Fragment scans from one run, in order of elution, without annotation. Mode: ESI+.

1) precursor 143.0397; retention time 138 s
120.024,100% 97.008,32% 102.013,13% 78.998,13%
69.034,10% 138.034,7% 60.987,6% 125.023,6%
114.966,5% 72.938,5%

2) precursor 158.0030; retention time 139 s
125.003,100% 97.008,64% 106.992,63% 78.998,22%
130.008,3% 112.076,3% 148.019,3% 158.003,3%
111.968,2% 120.024,2%

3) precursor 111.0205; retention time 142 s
88.005,100% 97.010,56% 56.966,5% 77.013,4%
83.061,3% 106.015,2% 87.005,2% 78.999,1%
98.962,1% 57.936,1%

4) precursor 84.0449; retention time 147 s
84.045,100% 56.050,19%

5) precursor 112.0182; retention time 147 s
89.002,100% 98.008,64% 70.942,13% 88.953,7%
77.013,7% 70.958,6% 84.081,6% 88.005,5%
70.066,4% 56.966,3%

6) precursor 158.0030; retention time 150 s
125.003,100% 97.008,66% 106.992,66% 78.998,24%
148.018,4% 130.008,3% 112.076,3% 158.003,2%
60.987,2% 120.024,2%

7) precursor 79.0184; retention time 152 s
56.966,100% 67.511,19% 79.022,18% 63.999,10%
76.516,10% 58.505,6% 71.057,5% 79.018,3%

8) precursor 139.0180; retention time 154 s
56.966,100% 115.970,25% 79.949,11% 97.065,11%
121.040,10% 97.992,4% 83.050,4% 93.071,3%
69.070,3% 55.055,3%

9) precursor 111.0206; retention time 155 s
88.005,100% 97.010,56% 77.013,5% 56.965,3%
106.015,3% 78.999,3% 87.005,3% 83.061,1%
57.935,1% 60.045,1%

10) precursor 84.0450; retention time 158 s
84.045,100% 56.050,19%

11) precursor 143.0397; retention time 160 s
120.024,100% 97.008,36% 78.998,14% 102.013,10%
69.034,9% 138.034,7% 60.987,5% 125.023,5%
97.065,4% 118.967,4%

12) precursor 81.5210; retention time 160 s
56.966,100% 79.055,12% 79.019,4% 53.039,3%

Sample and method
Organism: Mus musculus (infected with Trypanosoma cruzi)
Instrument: Q Exactive
Study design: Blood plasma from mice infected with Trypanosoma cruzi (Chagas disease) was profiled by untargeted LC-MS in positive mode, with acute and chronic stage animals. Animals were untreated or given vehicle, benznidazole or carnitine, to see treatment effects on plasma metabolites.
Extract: methanol (100%)
Latitude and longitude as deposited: 35.19 N, 97.44 W
Material: blood plasma
Treatment: untreated
Health: acute Chagas disease
Method: polar C18, positive mode, Q Exactive
Dataset: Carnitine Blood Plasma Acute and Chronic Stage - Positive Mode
